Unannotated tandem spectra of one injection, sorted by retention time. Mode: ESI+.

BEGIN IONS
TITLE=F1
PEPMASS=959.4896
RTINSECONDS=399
460.2591 17
461.2626 5
462.2386 100
463.2439 26
464.2357 23
465.2366 10
520.2434 66
521.2448 23
522.2444 26
523.2444 8
524.2477 5
END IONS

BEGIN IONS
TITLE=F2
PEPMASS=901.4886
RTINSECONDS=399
460.2585 16
461.2625 5
462.2387 100
463.2407 32
464.2360 33
465.2390 7
466.2423 3
END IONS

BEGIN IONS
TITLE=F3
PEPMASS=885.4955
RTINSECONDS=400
446.2434 100
447.2469 22
448.2410 27
449.2424 7
460.2596 3
462.2377 31
463.2416 14
464.2360 10
END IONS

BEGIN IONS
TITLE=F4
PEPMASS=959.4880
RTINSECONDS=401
460.2622 5
461.2583 2
462.2386 100
463.2414 26
464.2336 29
465.2361 8
466.2460 3
520.2409 72
521.2471 15
522.2399 24
523.2481 7
524.2435 2
END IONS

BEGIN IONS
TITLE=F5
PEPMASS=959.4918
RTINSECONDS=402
138.1024 2
278.2227 2
363.0350 2
460.2547 4
461.2611 3
462.1418 2
462.2393 100
463.2415 23
464.2382 23
465.2393 9
520.2430 54
521.2479 14
522.2408 21
523.2398 4
END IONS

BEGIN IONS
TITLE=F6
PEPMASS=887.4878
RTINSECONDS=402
159.1580 3
265.1050 2
318.7408 3
446.2433 100
447.2467 32
448.2416 34
449.2415 11
460.2557 5
462.2387 29
463.2391 10
464.2352 16
464.2901 3
465.2318 4
520.2454 3
END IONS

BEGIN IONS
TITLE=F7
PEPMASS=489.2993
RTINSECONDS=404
100.9045 33
134.0960 30
171.0390 32
230.0777 32
230.9790 32
233.0841 34
243.1067 37
248.0855 45
367.2406 31
419.1757 33
454.2555 69
455.2674 53
486.2867 60
489.3003 100
END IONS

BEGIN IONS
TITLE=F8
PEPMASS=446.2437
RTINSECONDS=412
109.0997 1
162.0252 1
187.0366 1
226.9559 1
318.1694 1
334.2144 1
348.2215 1
381.1664 1
402.1858 1
410.1258 1
437.4777 1
443.2441 1
444.2313 2
446.2449 100
END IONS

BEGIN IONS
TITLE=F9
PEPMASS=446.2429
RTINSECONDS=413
134.0614 2
186.0456 2
300.9186 2
305.8888 2
309.9181 2
334.9459 2
370.1864 2
377.2797 2
401.1670 2
416.3508 2
426.1851 2
443.3344 2
444.2294 2
446.2437 100
END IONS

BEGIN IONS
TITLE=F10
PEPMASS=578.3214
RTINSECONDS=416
177.0510 9
207.0168 12
261.1990 8
278.2082 8
306.2043 100
307.2087 18
361.2020 8
424.2559 7
426.2607 17
427.2610 9
460.2229 14
461.2290 10
471.1896 7
578.3204 29
END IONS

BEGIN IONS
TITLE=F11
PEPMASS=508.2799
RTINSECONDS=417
151.0819 1
161.0564 1
199.1804 1
226.9531 1
286.3126 1
304.0745 1
308.0429 1
327.1508 1
422.2584 1
441.4648 1
456.2827 1
472.3015 1
506.2625 10
508.2795 100
END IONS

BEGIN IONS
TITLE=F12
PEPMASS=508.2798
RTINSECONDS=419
139.1027 1
164.1085 2
192.1019 1
196.1478 1
370.1285 1
371.1590 1
439.1599 1
472.3137 2
474.2138 1
488.1284 1
505.3509 5
506.2642 7
506.3675 2
508.2798 100
END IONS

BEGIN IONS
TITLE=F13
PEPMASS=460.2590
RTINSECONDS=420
170.0602 2
182.0664 2
272.8488 2
273.1382 2
275.1182 2
278.2150 2
322.9082 2
355.1318 2
397.1888 2
424.2712 2
425.2461 2
429.2300 2
458.1996 2
460.2587 100
END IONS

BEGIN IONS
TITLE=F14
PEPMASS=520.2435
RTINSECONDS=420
173.0417 6
179.0957 6
216.2079 6
243.1358 6
268.0516 5
323.2361 6
353.2220 6
393.1107 6
413.2624 6
453.3235 8
468.3091 7
517.3113 7
518.3079 7
520.2430 100
END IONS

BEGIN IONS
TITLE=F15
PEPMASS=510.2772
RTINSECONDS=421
145.0626 9
207.0611 8
235.0946 7
269.1702 10
284.9675 8
376.2096 8
385.7052 8
422.2094 7
452.7831 8
480.2600 8
481.2509 15
507.2756 7
508.2803 100
510.2789 32
END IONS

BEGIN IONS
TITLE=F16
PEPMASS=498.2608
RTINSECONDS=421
138.1352 24
147.0462 27
164.0724 33
183.0181 63
200.0445 31
227.0791 27
253.1516 27
378.2424 23
386.2564 42
464.6989 23
466.2345 100
467.2349 36
468.2307 46
498.2538 39
END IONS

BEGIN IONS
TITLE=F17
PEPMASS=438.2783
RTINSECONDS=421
105.0680 12
149.0594 33
168.0572 20
169.0417 66
170.0495 11
171.0390 25
185.0388 19
186.0689 12
402.2651 12
406.2492 100
407.0794 10
407.2574 22
408.2438 27
438.2776 31
END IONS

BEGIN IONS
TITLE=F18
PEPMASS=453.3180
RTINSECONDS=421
122.1043 7
125.0151 5
164.1060 5
203.1456 5
209.0904 5
246.1346 6
254.0738 5
301.8027 6
302.0827 5
330.2318 5
352.1682 5
353.0836 5
439.2894 5
453.3185 100
END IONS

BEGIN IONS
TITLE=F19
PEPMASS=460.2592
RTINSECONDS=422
148.0788 1
203.0689 1
213.0884 1
246.1187 1
278.2062 1
287.1380 1
304.8416 1
330.2170 1
364.1919 1
409.2590 1
415.2951 1
424.2487 2
437.8056 1
460.2589 100
END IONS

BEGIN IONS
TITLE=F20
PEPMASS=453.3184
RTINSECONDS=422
77.9217 2
131.0509 3
133.0815 2
216.0732 2
260.1645 3
310.9974 2
324.1273 2
325.2386 3
326.2335 4
338.6701 2
382.3514 3
406.2509 2
425.5233 2
453.3183 100
END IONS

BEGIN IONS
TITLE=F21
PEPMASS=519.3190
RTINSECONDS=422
111.0451 5
152.0028 7
280.2074 7
307.1494 7
308.1336 7
337.2252 7
389.2261 9
447.1982 7
453.3093 8
472.3348 6
476.1854 6
486.3011 6
517.3292 8
519.3188 100
END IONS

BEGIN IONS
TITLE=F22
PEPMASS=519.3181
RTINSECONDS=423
154.0186 7
165.1066 8
233.1173 8
241.1957 7
245.1550 7
275.0518 7
306.1562 7
372.1791 7
453.3260 15
454.3219 7
516.3320 9
517.3143 22
517.3593 8
519.3187 100
END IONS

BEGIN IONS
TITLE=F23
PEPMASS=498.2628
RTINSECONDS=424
149.1339 60
160.9906 55
164.0702 87
182.0367 67
239.1296 59
307.8611 60
383.1844 56
410.2578 64
441.7571 56
466.2340 100
467.2365 100
468.2351 65
494.5898 60
495.5641 86
END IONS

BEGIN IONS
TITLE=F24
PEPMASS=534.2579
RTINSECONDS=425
176.1837 5
194.9402 4
203.0633 4
312.9834 5
432.2324 4
474.7339 5
476.2527 10
477.2553 10
501.4152 4
513.7567 4
521.5117 4
525.6596 4
532.3848 5
534.2583 100
END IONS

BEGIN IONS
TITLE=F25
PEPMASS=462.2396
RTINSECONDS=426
171.0890 4
201.1592 3
215.0943 3
220.1991 3
244.0968 3
263.0383 4
263.2061 3
278.2095 11
316.0283 4
329.1509 4
356.1311 4
403.2628 3
460.2566 52
462.2404 100
END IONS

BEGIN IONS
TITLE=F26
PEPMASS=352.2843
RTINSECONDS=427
161.0308 52
190.0781 55
214.9190 50
235.1215 45
250.8925 45
261.1246 72
290.2242 52
293.1775 45
300.0243 51
303.1759 57
320.1625 51
350.1803 64
350.2140 48
352.2810 100
END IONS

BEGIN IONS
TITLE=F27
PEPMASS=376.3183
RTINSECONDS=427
112.0011 7
131.0484 9
162.9758 7
225.1845 8
279.1987 9
297.2494 9
305.9400 10
340.1726 9
347.1406 7
376.3177 100
END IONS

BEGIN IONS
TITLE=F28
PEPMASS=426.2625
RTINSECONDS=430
120.0593 4
169.0411 5
182.0744 4
190.1608 4
253.1991 4
288.9198 10
313.2041 4
329.2127 4
343.4217 4
347.1374 8
392.2418 6
423.2690 4
424.2766 5
426.2614 100
END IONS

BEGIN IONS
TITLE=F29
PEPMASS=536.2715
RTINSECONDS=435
163.0901 12
193.1215 12
226.9483 16
249.1336 13
278.2054 18
353.2509 14
431.2594 12
462.2259 19
476.2605 24
479.2505 14
504.3322 12
534.2570 61
534.3342 14
536.2741 100
END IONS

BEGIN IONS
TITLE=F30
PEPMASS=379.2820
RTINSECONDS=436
99.0300 6
186.9227 6
248.1704 5
250.0296 6
273.1210 6
279.1886 5
284.3390 5
287.2322 9
314.1665 5
325.0982 5
335.1596 7
377.2642 14
377.3209 6
379.2832 100
END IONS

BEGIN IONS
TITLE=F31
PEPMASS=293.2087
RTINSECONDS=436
158.1190 6
160.1312 12
160.1708 5
195.0954 6
211.1434 5
232.9267 6
253.3188 9
261.1181 5
266.0771 7
276.1580 7
291.1639 6
291.1955 5
291.2284 5
293.2078 100
END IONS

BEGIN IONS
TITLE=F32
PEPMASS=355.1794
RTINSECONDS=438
105.0699 7
115.0734 7
133.1044 7
143.8144 7
148.1199 7
207.1755 7
225.1848 9
247.1374 10
265.1500 9
279.1292 7
290.2076 8
324.1608 11
341.7199 7
355.1772 100
END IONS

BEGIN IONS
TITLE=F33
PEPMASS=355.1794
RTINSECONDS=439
111.0829 6
185.0857 5
247.1321 7
282.1393 5
283.1496 5
288.9196 6
290.2009 7
290.6960 5
291.2221 5
321.1250 5
323.1501 16
324.1564 8
353.1618 5
355.1792 100
END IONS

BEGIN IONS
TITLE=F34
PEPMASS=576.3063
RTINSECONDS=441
278.2120 13
279.1939 10
293.0944 19
293.2081 11
294.2105 10
306.2048 100
307.2047 18
426.2615 26
427.2631 16
460.2209 27
461.2289 12
506.2562 12
540.3175 16
576.3038 23
END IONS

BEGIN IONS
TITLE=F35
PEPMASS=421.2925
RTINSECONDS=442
120.0831 3
146.0613 4
148.0181 3
148.0796 4
262.1805 5
274.1873 4
290.1993 17
293.2101 15
294.2095 6
327.1880 5
356.7905 3
358.7590 3
386.2655 8
421.2915 100
END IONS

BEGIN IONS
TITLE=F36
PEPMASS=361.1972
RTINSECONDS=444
137.8965 8
158.9620 8
189.1084 9
274.1911 9
276.1716 9
287.1176 9
293.2091 100
293.2477 8
294.2127 19
295.2221 9
299.8626 8
319.1880 9
329.1654 8
359.1662 12
END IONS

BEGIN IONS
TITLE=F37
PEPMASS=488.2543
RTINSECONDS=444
133.0654 4
136.1136 4
278.2122 3
279.1920 10
280.1922 5
288.9184 4
293.2081 11
402.2628 4
421.2937 4
424.2476 4
454.2527 4
475.0068 3
486.3347 5
488.2545 100
END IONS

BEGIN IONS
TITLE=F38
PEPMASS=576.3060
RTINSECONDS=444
181.1258 10
189.0529 15
189.0866 10
222.0990 10
260.1978 11
278.2143 19
293.2065 16
294.2174 19
304.9424 10
306.2042 100
307.2086 11
426.2603 18
460.2197 15
576.3076 28
END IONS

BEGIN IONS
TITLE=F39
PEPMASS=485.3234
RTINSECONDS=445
117.0649 54
164.1091 50
169.0391 46
179.0703 50
215.0525 86
279.1974 47
280.1960 79
293.2166 48
372.1695 45
419.1929 45
430.6984 55
452.2524 82
482.2637 48
485.3262 100
END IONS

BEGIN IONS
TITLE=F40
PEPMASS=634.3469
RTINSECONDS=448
129.9893 10
192.1030 10
221.0447 10
254.1530 11
258.1146 11
262.1779 22
267.1661 11
293.2103 30
331.2275 13
372.2216 11
386.2602 11
506.2636 12
534.2530 10
634.3508 100
END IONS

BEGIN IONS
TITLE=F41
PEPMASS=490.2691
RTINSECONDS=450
232.0959 3
235.0927 3
288.9178 2
293.2096 7
294.2165 3
306.2418 4
307.2398 3
388.1905 2
392.3117 2
455.2993 2
487.2987 6
488.2518 7
488.3053 17
490.2690 100
END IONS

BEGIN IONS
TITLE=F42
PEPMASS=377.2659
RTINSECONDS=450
134.9797 8
169.8707 10
212.1024 8
280.2275 9
284.9472 8
294.2134 9
322.2101 9
322.8962 8
329.1441 8
374.3006 19
375.1449 10
375.2518 14
375.3145 15
377.2686 100
END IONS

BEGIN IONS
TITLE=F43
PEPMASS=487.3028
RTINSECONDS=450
95.0823 12
149.0580 15
185.0354 19
192.1033 12
235.0961 29
250.9371 13
288.9211 16
293.2063 18
305.1615 13
306.2390 20
452.2520 16
473.7502 12
485.2871 16
487.3030 100
END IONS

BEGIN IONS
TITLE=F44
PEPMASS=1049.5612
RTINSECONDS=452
408.2505 3
444.2288 2
534.2968 4
535.2963 2
536.2755 100
537.2776 26
538.2738 31
539.2753 8
END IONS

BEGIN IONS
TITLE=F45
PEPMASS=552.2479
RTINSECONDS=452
220.9356 9
274.1186 10
277.0750 9
278.2156 9
286.3090 10
377.1822 10
386.2832 12
387.2747 9
446.2979 9
449.3381 10
537.3152 10
549.3354 11
550.2701 26
552.2473 100
END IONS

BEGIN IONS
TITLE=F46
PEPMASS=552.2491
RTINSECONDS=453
97.0637 8
133.0653 11
141.0571 7
173.0910 8
182.0902 8
236.1448 8
286.3121 13
359.1962 8
386.2630 7
423.2723 7
464.2906 8
489.7864 9
490.2577 6
552.2480 100
END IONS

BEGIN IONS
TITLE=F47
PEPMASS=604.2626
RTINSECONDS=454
185.0422 11
278.2047 13
279.1979 10
293.2076 14
331.2216 28
332.2271 17
386.2661 25
408.2532 31
444.2301 15
476.2509 10
536.2735 100
537.2770 32
538.2684 38
601.3671 13
END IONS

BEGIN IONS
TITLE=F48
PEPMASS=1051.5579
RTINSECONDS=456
184.0611 6
343.0232 6
371.1702 6
408.2607 5
437.0022 6
532.6439 6
534.2873 10
535.2952 10
536.2756 100
537.2799 40
538.2736 43
538.3491 6
539.2663 19
614.7875 5
END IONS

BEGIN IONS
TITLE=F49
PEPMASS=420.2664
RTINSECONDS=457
103.0516 10
148.0749 12
150.0905 7
165.0326 7
166.0440 11
184.0491 8
222.9094 5
235.2014 5
258.1480 7
354.2427 6
386.2706 100
387.2709 33
392.8700 5
420.2698 6
END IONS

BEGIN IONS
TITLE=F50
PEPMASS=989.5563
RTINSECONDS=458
158.1078 4
203.0350 3
242.9482 3
409.1707 3
440.2282 3
473.3043 3
474.2759 100
475.2771 33
476.2717 39
477.2787 9
478.2771 4
532.2955 3
534.3082 3
536.2689 8
END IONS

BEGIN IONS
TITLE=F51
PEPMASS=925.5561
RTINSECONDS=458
474.2755 100
475.2774 30
476.2726 35
477.2734 7
922.0101 3
END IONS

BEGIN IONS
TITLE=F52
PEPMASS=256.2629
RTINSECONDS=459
102.0871 9
135.0538 8
151.1162 7
162.0883 7
169.0419 7
171.0460 8
174.1480 8
185.9776 7
187.1790 6
190.7980 7
231.1088 7
239.1053 8
250.1215 7
256.2640 100
END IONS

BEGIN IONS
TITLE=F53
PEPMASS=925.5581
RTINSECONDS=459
474.2749 100
475.2782 28
476.2738 26
477.2735 5
922.0137 5
923.0150 6
END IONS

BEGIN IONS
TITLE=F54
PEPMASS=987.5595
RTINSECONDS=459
229.2913 8
300.0560 7
357.2498 8
360.8922 7
365.1459 8
474.2183 6
474.2765 100
475.2805 27
476.2748 35
477.2712 16
478.2800 7
538.2787 13
538.3589 7
729.1049 8
END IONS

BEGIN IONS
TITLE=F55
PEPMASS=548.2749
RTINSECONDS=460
206.0859 3
211.0834 3
251.0886 3
278.1732 3
288.9315 3
293.2079 30
294.2100 10
337.0174 3
346.0561 3
396.2417 3
418.1918 3
452.2710 3
546.3751 4
548.2753 100
END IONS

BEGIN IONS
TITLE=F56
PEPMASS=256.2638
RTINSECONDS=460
92.0338 4
119.0889 3
131.9615 3
161.1600 5
177.8065 3
189.1646 3
197.0240 3
207.1757 3
214.9254 4
223.0314 5
231.0514 3
239.9800 4
256.2645 100
END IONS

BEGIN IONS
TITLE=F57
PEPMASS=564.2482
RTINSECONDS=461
158.9646 5
226.9548 5
251.2051 5
292.9191 5
293.2100 100
294.2102 15
296.1017 7
433.2254 6
441.1805 4
483.1776 7
497.1823 6
498.4831 6
502.8464 5
564.2491 23
END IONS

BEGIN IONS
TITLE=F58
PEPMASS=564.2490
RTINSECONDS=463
158.9644 3
226.9492 5
293.2080 100
294.2108 23
295.2034 5
307.0968 4
349.1530 4
360.6988 4
362.9243 3
463.2579 3
497.0663 4
524.2181 4
562.3920 4
564.2530 6
END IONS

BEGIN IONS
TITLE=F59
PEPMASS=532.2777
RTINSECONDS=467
180.1011 54
182.0314 46
195.1819 41
204.1876 39
263.1237 56
278.1729 80
278.2044 54
318.1439 39
386.2647 83
408.2564 100
455.2545 40
508.5065 42
519.2917 44
526.6817 47
END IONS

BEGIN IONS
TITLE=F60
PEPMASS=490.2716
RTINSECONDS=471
188.2366 5
279.1027 6
280.1708 5
288.9228 10
295.2086 5
306.2085 7
331.1686 6
346.7334 5
353.2671 10
419.7227 6
443.1217 6
457.2223 6
488.2884 73
490.2696 100
END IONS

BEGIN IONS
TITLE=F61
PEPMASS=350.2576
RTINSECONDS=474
171.0317 85
174.9364 98
216.9191 78
225.1879 80
239.2341 91
242.1356 80
247.0935 95
311.1305 80
313.2047 91
313.2747 85
322.8636 100
331.2879 84
332.1722 96
334.1989 82
END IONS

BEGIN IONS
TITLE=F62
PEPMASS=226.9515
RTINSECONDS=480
98.0919 38
112.9869 37
124.0513 42
139.0158 28
145.9557 35
151.9220 32
158.9608 29
184.1141 32
186.9540 100
189.1633 100
194.1286 34
203.1257 34
204.0427 35
211.2336 40
END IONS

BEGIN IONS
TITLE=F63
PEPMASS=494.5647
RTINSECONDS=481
161.0260 8
226.9532 12
235.0639 8
241.9226 7
288.9200 7
306.2038 19
307.2436 8
329.6821 7
349.1795 8
389.2065 7
425.9544 8
492.2570 13
492.3357 7
494.5636 100
END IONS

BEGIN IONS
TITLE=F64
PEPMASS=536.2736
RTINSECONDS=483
152.0913 6
263.1210 8
278.2048 7
279.2100 12
280.1544 6
281.0644 8
293.2138 7
372.1757 6
387.2763 9
408.2528 9
458.1550 6
534.3292 7
534.7040 6
536.2734 100
END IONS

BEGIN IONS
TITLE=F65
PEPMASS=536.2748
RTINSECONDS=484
148.0813 8
149.0612 7
163.0195 7
208.0961 9
260.0910 7
263.0936 7
278.1717 11
278.2105 12
350.9035 7
386.2643 12
457.2058 7
516.7471 10
533.8394 8
536.2753 100
END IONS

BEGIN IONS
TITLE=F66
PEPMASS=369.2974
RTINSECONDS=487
169.8887 7
189.1632 6
255.1690 6
259.2121 7
266.0223 5
293.0110 6
293.2093 17
293.2631 5
327.2270 28
328.2371 8
329.2284 6
345.2339 13
367.2663 5
369.2967 100
END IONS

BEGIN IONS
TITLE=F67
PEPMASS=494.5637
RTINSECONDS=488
124.1357 8
220.9384 6
258.1148 6
288.9254 17
289.9337 6
297.9608 7
306.2022 16
339.1725 6
369.2910 6
379.2185 6
476.3268 6
492.2471 18
492.4467 7
494.5674 100
END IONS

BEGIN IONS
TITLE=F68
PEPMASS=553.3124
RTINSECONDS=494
167.0376 7
231.0603 5
235.1098 5
262.9386 5
276.2381 8
278.8935 6
319.1208 6
372.8708 6
406.9960 5
416.8133 6
507.7264 6
521.0756 6
551.3541 8
553.3136 100
END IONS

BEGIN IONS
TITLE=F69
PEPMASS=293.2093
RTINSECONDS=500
82.0988 4
102.0930 4
127.0320 4
149.0999 5
158.9655 5
160.0477 5
160.1370 8
162.1971 3
204.9360 3
229.1163 4
268.2631 4
276.1606 5
291.1860 3
293.2081 100
END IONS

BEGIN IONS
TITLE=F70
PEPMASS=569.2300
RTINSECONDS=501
158.9646 14
175.0312 9
178.0638 8
201.0154 8
216.0322 9
226.9516 8
259.1352 8
412.2327 9
422.2417 8
429.2831 8
473.2606 14
518.9833 11
567.3502 9
569.2291 100
END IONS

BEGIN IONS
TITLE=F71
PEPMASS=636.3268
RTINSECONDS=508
158.9646 10
193.1218 10
380.1988 9
442.2607 11
472.2568 10
475.2105 10
478.2316 100
479.2366 36
480.2296 35
481.2312 25
538.2549 11
541.3357 9
600.3547 16
636.3269 27
END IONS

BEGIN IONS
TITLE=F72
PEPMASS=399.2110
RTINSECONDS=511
129.0633 5
173.0837 4
207.2102 4
212.8333 4
243.0757 4
253.2121 4
259.0045 5
268.2442 4
285.1123 5
307.8697 4
357.3142 4
383.7269 5
388.1167 4
399.2130 100
END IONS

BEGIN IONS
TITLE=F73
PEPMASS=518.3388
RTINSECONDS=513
95.0979 25
158.9592 23
177.1120 31
291.1239 24
342.2317 24
379.2686 31
400.2482 25
452.8465 23
480.2735 26
513.7117 23
515.3672 46
516.2766 26
516.3601 63
518.3398 100
END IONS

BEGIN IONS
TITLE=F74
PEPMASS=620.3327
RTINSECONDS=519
278.2106 39
279.2060 21
306.2036 86
307.2072 25
366.1819 26
368.1815 32
426.2615 37
462.2290 23
486.2801 49
487.2840 30
522.2397 23
524.3368 34
560.3071 27
620.3283 100
END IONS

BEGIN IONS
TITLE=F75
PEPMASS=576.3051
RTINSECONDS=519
223.0100 18
262.1790 11
278.2093 28
306.2055 100
307.2031 18
321.0854 11
415.2721 10
442.2555 50
443.2566 28
476.2155 36
477.2186 17
540.3291 12
573.3432 10
576.3049 73
END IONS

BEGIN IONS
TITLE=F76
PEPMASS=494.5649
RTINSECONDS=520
90.9790 6
113.1390 7
179.9057 6
188.1026 5
226.9538 11
271.8992 5
283.1693 5
288.9207 8
309.2100 7
350.8952 5
411.7258 5
422.4498 5
492.8076 5
494.5657 100
END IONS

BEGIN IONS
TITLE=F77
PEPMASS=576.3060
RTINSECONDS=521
187.0359 19
223.0133 40
278.2093 50
279.2143 20
306.2041 83
414.2663 15
424.2489 14
441.2519 25
442.2526 66
476.2159 100
477.2274 16
478.2157 59
540.3333 40
576.3057 90
END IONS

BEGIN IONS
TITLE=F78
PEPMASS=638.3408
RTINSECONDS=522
478.2324 100
479.2384 42
480.2325 35
481.2362 13
502.2657 14
503.2728 15
506.2231 16
508.2149 13
537.2407 18
538.2449 15
555.2494 12
636.3212 19
636.3870 15
638.3447 29
END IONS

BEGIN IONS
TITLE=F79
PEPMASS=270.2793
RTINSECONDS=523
95.0823 9
107.0840 9
123.1165 11
129.9303 10
133.1113 13
135.1184 10
149.1331 11
171.0631 10
176.9662 9
189.1671 33
207.1765 9
221.9626 11
239.2128 10
270.2774 100
END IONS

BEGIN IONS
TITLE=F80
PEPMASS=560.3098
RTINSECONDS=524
207.0155 15
220.9301 15
248.1957 14
293.2118 69
301.2124 14
306.2044 100
307.2074 31
327.2907 14
426.2631 29
427.2599 14
461.2296 18
462.2328 25
524.3280 14
560.3097 61
END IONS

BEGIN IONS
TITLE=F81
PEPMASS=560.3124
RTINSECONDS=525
207.0187 2
260.1962 3
277.0988 2
278.2088 4
306.2043 100
307.2079 19
426.2612 12
427.2668 3
460.2221 8
461.2280 9
462.2242 3
463.2258 3
524.3331 3
560.3115 21
END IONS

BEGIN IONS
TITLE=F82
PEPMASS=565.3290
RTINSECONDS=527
278.2107 6
279.0933 6
279.2078 6
306.2051 100
307.2079 43
308.2095 14
426.2617 18
427.2646 8
462.2231 16
463.2262 8
524.3339 5
525.3434 5
562.3124 34
563.3141 20
END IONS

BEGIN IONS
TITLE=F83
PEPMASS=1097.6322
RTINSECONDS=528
226.9492 8
269.1306 7
306.1456 7
306.2041 100
307.2083 23
355.0712 8
397.9499 7
426.2666 15
460.2335 7
461.2321 8
560.3101 97
561.3141 42
562.3083 33
563.3080 8
END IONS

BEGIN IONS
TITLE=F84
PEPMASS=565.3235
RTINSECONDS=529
209.0159 5
260.1943 8
279.2142 9
306.2043 100
307.2066 34
308.2133 15
309.2096 5
426.2620 16
427.2649 8
428.2692 5
462.2191 13
463.2272 13
562.3115 32
563.3088 24
END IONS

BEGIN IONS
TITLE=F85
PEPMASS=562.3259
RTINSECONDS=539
306.2057 100
307.2082 19
426.2606 11
427.2654 3
460.2229 5
461.2298 6
462.2235 3
463.2285 3
560.3114 5
562.3273 12
END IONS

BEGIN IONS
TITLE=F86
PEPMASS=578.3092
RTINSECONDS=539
226.9500 11
278.2060 23
293.2086 17
293.2393 13
306.2067 58
307.2043 23
322.1801 100
323.1836 27
441.2287 14
442.2398 20
443.2495 17
477.1996 15
479.2411 13
575.4042 22
END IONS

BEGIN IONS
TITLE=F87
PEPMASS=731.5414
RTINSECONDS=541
100.0862 8
158.9655 12
171.2217 11
226.9536 11
279.1920 100
280.1935 17
281.1956 10
315.0700 7
333.2757 16
377.2680 98
378.2667 16
379.2670 15
496.3251 7
523.6072 8
END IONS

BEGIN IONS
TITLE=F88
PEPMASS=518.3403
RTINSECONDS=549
159.9619 61
249.1022 66
270.3129 100
296.2004 66
357.1511 79
379.9204 66
389.1076 72
428.2194 62
432.2228 62
481.8042 72
485.2827 77
488.7254 76
515.3507 68
516.3883 62
END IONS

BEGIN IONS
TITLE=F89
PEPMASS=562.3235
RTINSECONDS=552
189.0530 5
278.2119 7
288.9245 6
306.2054 100
307.2076 28
426.2594 22
427.2675 6
460.2226 12
461.2281 8
462.2243 6
463.2218 4
524.3427 4
560.3103 14
562.3204 16
END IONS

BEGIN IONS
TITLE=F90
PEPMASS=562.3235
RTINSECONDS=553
278.2129 6
306.2051 100
307.2088 20
308.2137 4
362.9303 4
425.2520 4
426.2621 19
427.2621 5
460.2210 12
461.2317 13
462.2175 5
560.3100 14
560.3752 4
562.3253 18
END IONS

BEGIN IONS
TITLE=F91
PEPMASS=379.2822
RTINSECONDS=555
97.8752 6
150.1051 5
202.1654 4
203.1752 8
204.1810 4
234.1945 9
235.1989 4
247.1657 5
258.8311 6
279.1943 100
279.2557 8
280.1964 34
335.2934 4
377.2973 7
END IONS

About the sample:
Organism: Cyanobacteria
Instrument: maXis
Preparation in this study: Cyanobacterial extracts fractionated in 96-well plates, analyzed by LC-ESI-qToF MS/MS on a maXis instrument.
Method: LC-ESI-qToF MS/MS, maXis
Dataset: Cyanobacteria
Repository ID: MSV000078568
